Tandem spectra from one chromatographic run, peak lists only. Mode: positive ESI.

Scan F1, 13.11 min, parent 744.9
159.0 29
201.0 21
227.0 53
336.9 60
404.9 49
430.9 19
472.9 100
473.9 29
498.9 18
540.9 47

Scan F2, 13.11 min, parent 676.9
159.0 17
201.0 100
227.0 32
266.0 14
268.9 9
271.0 11
336.9 60
337.9 10
362.9 9
404.9 12

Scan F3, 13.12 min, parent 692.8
159.0 49
216.9 31
227.0 100
336.9 22
354.9 18
362.9 18
404.9 26
472.9 17
502.9 20
570.9 18

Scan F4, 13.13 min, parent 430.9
59.0 2
91.0 11
159.0 100
160.0 3
161.0 5
227.0 21
228.9 3
314.2 2
364.3 2
429.3 2

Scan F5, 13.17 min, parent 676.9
184.1 12
201.0 100
202.0 8
203.0 8
227.0 33
268.9 7
336.9 68
404.9 17
430.9 8
514.9 8

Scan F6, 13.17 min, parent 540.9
135.0 13
159.0 20
201.0 100
226.9 14
257.1 4
310.9 7
336.9 8
378.9 5
420.9 4
430.9 5

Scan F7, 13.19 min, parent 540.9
130.0 4
151.1 4
159.0 17
162.9 4
175.0 7
201.0 100
227.0 19
242.9 10
310.9 7
475.3 7

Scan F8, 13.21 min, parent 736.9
91.0 25
227.0 100
362.9 30
398.9 38
430.9 51
532.9 21
534.9 21
566.9 28
628.9 21
722.9 21

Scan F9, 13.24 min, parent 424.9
123.1 29
176.9 29
214.9 52
220.9 100
232.9 40
240.9 37
250.9 29
324.9 28
340.2 38
358.9 31

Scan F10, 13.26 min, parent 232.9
112.9 48
126.0 28
140.9 65
158.9 87
176.9 100
186.9 28
194.9 29
200.0 31
220.1 23
221.4 23

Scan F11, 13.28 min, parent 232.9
130.9 22
140.9 46
158.9 100
165.9 19
173.9 17
176.9 34
190.9 17
191.4 17
196.9 18
201.6 20

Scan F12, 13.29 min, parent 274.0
140.9 56
148.9 20
158.9 100
171.4 19
186.9 20
188.9 19
194.9 23
224.9 27
229.9 32
260.9 26

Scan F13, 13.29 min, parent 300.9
158.9 100
162.9 81
200.9 54
203.9 59
216.9 74
218.9 64
232.9 55
233.9 86
236.9 99
238.9 57

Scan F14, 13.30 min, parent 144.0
98.0 36
104.0 100
104.0 27
104.6 10
106.0 23
120.1 24
122.0 24
122.0 24
124.4 12
132.0 35

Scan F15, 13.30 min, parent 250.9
114.9 32
158.9 100
159.9 31
165.0 33
168.9 45
176.9 36
184.9 30
185.0 35
194.9 33
200.9 30

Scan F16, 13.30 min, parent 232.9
96.9 19
112.9 13
114.9 17
130.9 44
132.9 13
140.9 55
158.9 100
176.9 32
186.9 21
191.9 25

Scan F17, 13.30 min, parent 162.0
98.0 42
107.1 31
116.9 49
121.0 33
135.1 100
135.9 30
136.9 33
146.1 31
147.0 34
155.0 38

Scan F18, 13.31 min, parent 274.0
140.9 66
158.9 100
176.9 30
190.9 26
204.9 24
214.1 22
216.9 24
243.4 20
250.9 20
256.4 19

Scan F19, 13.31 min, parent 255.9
112.9 25
140.9 100
158.9 55
162.9 27
172.9 23
176.9 21
176.9 79
180.9 36
194.9 24
244.9 21

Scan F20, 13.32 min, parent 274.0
140.9 37
158.9 100
181.0 28
186.9 28
192.9 33
194.9 34
214.9 26
232.9 35
250.9 34
255.9 26

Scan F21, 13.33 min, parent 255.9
140.9 76
158.9 100
176.9 54
186.9 58
194.9 45
206.9 41
213.9 30
214.9 86
232.9 55
250.9 42

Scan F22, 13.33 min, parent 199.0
114.9 95
116.9 54
122.9 46
130.9 43
132.9 54
141.0 44
159.0 100
172.0 40
177.0 94
194.9 40

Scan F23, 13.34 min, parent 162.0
116.9 28
120.1 34
121.0 29
123.0 30
134.1 27
135.1 100
135.1 35
136.9 28
146.1 35
153.0 56

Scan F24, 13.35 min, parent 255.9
112.9 24
140.9 93
156.9 20
158.9 100
176.9 36
186.9 19
201.0 17
230.9 42
231.4 17
239.9 20

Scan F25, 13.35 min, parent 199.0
114.9 55
122.9 55
132.9 61
134.9 42
141.0 73
157.0 64
159.0 100
162.9 36
177.0 81
194.9 37

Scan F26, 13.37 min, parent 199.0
116.9 33
122.9 69
132.9 32
134.9 34
141.0 46
151.0 43
157.0 54
159.0 48
177.0 100
195.0 33

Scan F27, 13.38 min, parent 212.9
109.1 36
116.9 51
126.0 98
140.9 70
158.9 100
177.9 36
186.9 37
194.9 39
201.4 39
212.9 70

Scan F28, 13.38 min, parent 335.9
160.9 32
258.9 55
260.9 27
274.9 32
276.9 100
292.9 41
294.9 31
310.9 35
312.9 54
330.9 30

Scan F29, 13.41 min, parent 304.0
138.5 55
200.9 62
222.0 51
239.9 55
241.9 50
251.9 89
257.6 57
258.9 100
262.9 56
264.9 64

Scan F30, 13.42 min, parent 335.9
234.9 73
238.9 53
253.8 47
256.9 68
258.9 65
274.9 68
276.9 91
291.9 64
294.9 94
312.9 100

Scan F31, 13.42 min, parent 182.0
103.9 43
116.9 85
122.9 88
134.0 43
134.9 88
136.9 43
153.0 44
155.0 43
159.0 100
170.9 46

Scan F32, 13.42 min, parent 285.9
185.9 41
186.9 41
198.9 75
213.9 39
215.9 38
216.4 41
234.9 100
244.9 71
252.9 48
269.9 71

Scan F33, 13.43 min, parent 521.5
396.0 100
407.0 54
418.8 55
442.5 62
443.3 62
443.5 52
451.5 75
451.5 52
467.9 55
507.5 55

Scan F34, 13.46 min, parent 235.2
155.9 38
158.9 57
161.4 39
178.9 44
182.9 100
188.0 36
200.9 48
212.5 38
212.9 49
231.0 62

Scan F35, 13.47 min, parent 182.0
98.0 36
99.0 48
116.9 45
122.9 100
134.0 36
134.9 64
141.0 55
159.0 54
177.0 52
181.9 40

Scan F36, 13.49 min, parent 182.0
100.9 36
101.9 35
116.9 36
122.9 100
123.9 50
134.9 48
141.0 46
153.0 29
159.0 40
177.0 41

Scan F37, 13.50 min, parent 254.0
111.0 42
158.9 100
166.9 52
192.9 54
194.9 52
209.4 36
212.9 50
226.9 39
230.9 52
231.9 48

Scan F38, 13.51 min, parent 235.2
164.9 34
165.4 31
168.9 29
171.0 30
172.9 33
180.9 31
200.9 42
200.9 100
202.0 37
209.0 29

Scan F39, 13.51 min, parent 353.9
212.9 80
243.9 53
258.9 60
261.5 51
276.9 61
288.9 91
292.9 76
294.9 100
322.5 51
327.9 62

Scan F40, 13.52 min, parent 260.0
136.9 27
198.9 34
200.9 100
218.9 60
220.9 32
230.9 39
234.9 30
236.9 64
237.9 25
255.0 36

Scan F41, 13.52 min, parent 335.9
113.1 37
229.9 37
245.4 36
258.9 53
260.9 40
276.9 65
294.9 67
310.9 50
312.9 100
314.9 43

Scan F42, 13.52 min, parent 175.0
94.9 39
117.0 39
119.1 39
122.9 45
132.0 37
133.0 38
139.0 100
159.0 55
171.0 44
175.0 41

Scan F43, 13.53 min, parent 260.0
164.9 16
171.0 16
182.9 38
200.9 34
201.9 19
218.9 82
234.9 34
236.9 100
252.9 25
255.0 19

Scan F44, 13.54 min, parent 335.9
234.9 55
260.9 59
262.9 43
267.9 58
276.9 50
288.9 45
292.9 69
294.9 100
312.9 57
330.9 57

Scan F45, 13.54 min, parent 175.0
98.0 40
114.0 42
134.0 49
134.9 44
136.0 49
136.9 58
139.0 100
141.0 55
157.0 85
159.0 48

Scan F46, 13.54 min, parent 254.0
158.9 100
176.9 66
177.4 54
194.9 81
198.9 71
204.9 49
221.9 51
223.0 50
240.4 50
249.9 48

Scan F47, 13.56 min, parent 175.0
107.0 40
116.9 65
134.0 35
139.0 80
141.0 32
141.9 32
156.0 33
157.0 100
158.1 33
175.0 57

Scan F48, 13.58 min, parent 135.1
89.0 22
89.5 22
106.1 23
118.1 17
120.1 51
120.9 18
121.1 100
122.1 19
122.1 26
134.9 17

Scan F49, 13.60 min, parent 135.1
88.9 40
98.0 31
106.1 36
116.9 41
117.0 35
120.1 43
120.9 33
121.1 100
122.1 31
132.0 40

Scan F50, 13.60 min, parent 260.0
198.9 32
199.9 17
200.9 100
216.9 27
218.9 32
236.9 87
237.9 17
252.9 25
255.0 41
256.9 17

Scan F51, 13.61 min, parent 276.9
134.9 100
153.0 34
194.9 61
198.9 40
212.5 37
212.9 36
213.9 40
235.0 54
253.0 34
258.9 33

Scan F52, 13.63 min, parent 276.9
134.9 100
166.0 47
183.9 56
185.9 45
198.9 69
200.9 60
211.0 47
215.4 48
216.9 73
235.0 84

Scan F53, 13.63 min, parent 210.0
89.0 41
123.0 49
139.0 63
141.0 71
153.0 37
159.0 56
177.0 100
177.9 37
194.9 96
195.0 38

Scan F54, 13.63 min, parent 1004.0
798.2 27
798.7 23
820.1 33
850.7 23
875.1 26
884.1 22
944.0 100
945.0 34
945.0 22
945.2 29

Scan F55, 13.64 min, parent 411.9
292.9 31
310.9 47
334.9 71
350.9 27
352.9 100
353.9 35
370.9 92
388.9 59
394.8 29
406.9 37

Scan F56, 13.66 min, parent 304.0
117.0 39
184.9 42
203.4 39
228.9 51
234.9 40
249.9 39
255.9 40
260.9 100
262.4 40
271.4 67

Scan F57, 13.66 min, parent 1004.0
811.6 34
831.7 38
844.7 53
848.6 46
863.6 51
937.1 48
944.0 100
944.1 32
945.0 62
946.0 33

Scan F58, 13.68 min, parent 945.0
731.8 45
751.8 48
762.7 41
787.7 71
796.2 51
820.2 50
820.6 56
864.7 44
890.6 43
945.0 100

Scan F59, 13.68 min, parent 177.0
92.9 48
133.1 54
134.9 54
139.0 100
141.0 79
154.9 53
159.0 56
166.0 49
175.0 66
176.9 61

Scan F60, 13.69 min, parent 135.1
98.0 50
98.5 56
104.9 43
107.1 42
109.0 49
116.0 61
116.9 48
120.1 100
134.9 46
135.1 42

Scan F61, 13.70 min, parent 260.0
200.9 81
201.0 38
210.9 33
212.9 30
218.9 71
234.9 31
236.9 100
238.0 27
248.9 31
255.0 59

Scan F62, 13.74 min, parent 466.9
310.8 44
324.2 40
344.8 47
358.8 36
370.9 100
371.9 37
377.4 39
380.3 38
389.8 36
427.2 37

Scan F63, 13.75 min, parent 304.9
196.9 35
208.9 34
227.9 39
245.9 37
258.9 36
260.9 41
262.8 35
263.9 100
271.9 35
281.9 42

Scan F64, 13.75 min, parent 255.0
175.0 52
182.4 58
195.9 52
207.4 49
214.4 51
216.9 50
234.9 100
239.9 50
240.1 60
249.0 54

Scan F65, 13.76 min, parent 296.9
186.9 37
214.9 86
229.9 39
232.9 100
242.4 37
242.9 36
250.9 50
272.9 36
278.9 36
293.4 40

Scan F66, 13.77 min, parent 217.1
101.0 31
132.0 34
155.5 34
182.0 100
184.0 40
186.9 30
191.9 47
200.0 56
200.9 35
201.5 31

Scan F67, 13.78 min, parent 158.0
98.0 65
107.5 100
114.0 65
116.0 77
116.9 76
122.9 81
134.0 83
134.9 72
142.0 87
143.0 84

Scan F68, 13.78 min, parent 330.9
134.9 62
162.9 63
236.4 64
243.8 69
273.9 71
276.9 100
291.9 92
293.4 70
300.4 63
312.9 72

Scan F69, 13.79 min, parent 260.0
198.9 24
199.9 22
200.9 56
218.9 61
219.9 19
234.9 51
236.9 100
238.0 30
252.9 26
255.0 20

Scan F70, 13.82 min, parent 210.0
126.5 46
141.0 57
143.0 49
159.0 92
169.0 100
171.0 52
173.5 45
173.9 43
193.0 42
195.0 52

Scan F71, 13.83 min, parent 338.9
224.9 48
246.4 71
246.9 60
248.9 48
259.9 60
278.9 57
296.9 100
320.9 80
321.4 48
323.6 53

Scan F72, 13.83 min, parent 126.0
98.0 96
107.0 100
111.0 29

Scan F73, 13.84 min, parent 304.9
207.4 32
224.9 48
227.9 64
234.9 34
245.9 53
250.9 37
261.9 32
263.9 100
266.4 34
303.4 32

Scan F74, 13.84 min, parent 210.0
141.0 37
157.5 16
159.0 24
160.9 16
168.9 28
169.0 23
171.0 18
177.0 34
187.0 100
195.0 21

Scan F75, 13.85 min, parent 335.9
167.1 52
189.0 47
258.9 100
276.9 66
278.9 48
290.9 69
292.9 61
294.9 83
295.0 44
296.9 52

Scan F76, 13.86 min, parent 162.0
89.0 51
107.5 54
112.0 48
116.0 59
116.9 48
134.0 60
140.0 100
143.0 49
146.1 48
155.0 48

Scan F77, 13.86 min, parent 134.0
93.3 27
98.0 47
106.1 38
107.0 76
116.9 42
118.1 31
121.1 100
125.0 77
134.0 38
134.1 32

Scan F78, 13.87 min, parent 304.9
201.9 57
202.9 75
204.9 53
227.9 84
228.9 56
245.9 100
254.9 54
260.9 89
261.4 60
263.9 82

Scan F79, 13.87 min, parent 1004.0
686.4 15
740.2 21
787.1 25
815.1 29
817.6 15
825.6 18
826.0 17
944.0 100
945.0 18
945.0 26

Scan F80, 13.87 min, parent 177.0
102.0 100
116.9 93
121.0 48
123.0 98
139.0 96
141.0 85
151.0 49
159.0 70
175.0 91
177.0 89

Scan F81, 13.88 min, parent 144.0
98.5 50
104.0 37
107.0 100
116.0 52
116.5 52
116.9 38
117.9 40
134.5 57
136.3 24
139.0 49

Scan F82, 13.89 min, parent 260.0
102.0 31
134.0 39
182.9 30
198.9 37
200.9 58
216.9 36
218.9 64
236.9 100
255.0 46
256.0 36

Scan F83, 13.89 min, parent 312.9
228.4 53
232.9 71
256.4 50
269.9 100
270.9 90
277.9 49
294.9 59
296.9 53
299.9 53
312.9 52

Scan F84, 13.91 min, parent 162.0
116.0 33
120.9 27
122.0 43
125.0 27
134.0 100
134.1 36
134.9 36
140.0 29
155.0 31
159.0 31

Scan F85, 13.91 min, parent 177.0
98.0 27
123.0 55
135.0 35
139.0 91
140.0 27
141.0 54
153.0 28
155.0 31
159.0 78
177.0 100

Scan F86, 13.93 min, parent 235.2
139.9 65
170.9 55
182.9 84
183.9 100
188.9 70
193.9 89
195.6 57
200.9 56
216.9 77
234.9 78

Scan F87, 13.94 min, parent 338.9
144.0 69
235.1 46
242.9 44
247.4 45
257.6 46
281.9 45
296.9 100
299.9 56
304.4 50
312.9 54

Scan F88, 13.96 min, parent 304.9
221.9 34
227.9 74
228.9 44
234.9 44
236.9 34
237.9 37
258.9 51
263.9 100
264.9 35
269.9 45

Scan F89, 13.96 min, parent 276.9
134.9 67
161.0 65
181.0 60
183.9 100
191.9 51
194.9 54
216.9 53
217.0 72
230.9 60
235.0 96

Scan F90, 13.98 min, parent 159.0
88.9 36
98.0 32
107.0 39
108.0 42
116.0 31
117.9 60
130.1 32
134.9 100
135.0 44
152.0 32

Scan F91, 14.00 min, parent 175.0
116.0 49
122.9 48
134.9 41
139.0 100
140.0 60
141.0 63
143.0 45
157.0 90
159.0 64
175.0 90

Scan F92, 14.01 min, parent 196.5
116.9 16
132.0 11
139.0 19
150.0 12
157.0 67
158.0 18
163.0 12
171.0 13
175.0 100
181.0 12

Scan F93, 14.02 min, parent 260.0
198.9 33
200.9 67
216.9 27
218.9 33
234.9 27
235.9 27
236.9 100
238.0 42
248.9 33
255.0 35

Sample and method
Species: Homo sapiens
Acquired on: maXis
Preparation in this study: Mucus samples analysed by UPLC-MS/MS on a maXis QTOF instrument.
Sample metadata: material: sinus mucus
Project: CF sinusitis samples
MassIVE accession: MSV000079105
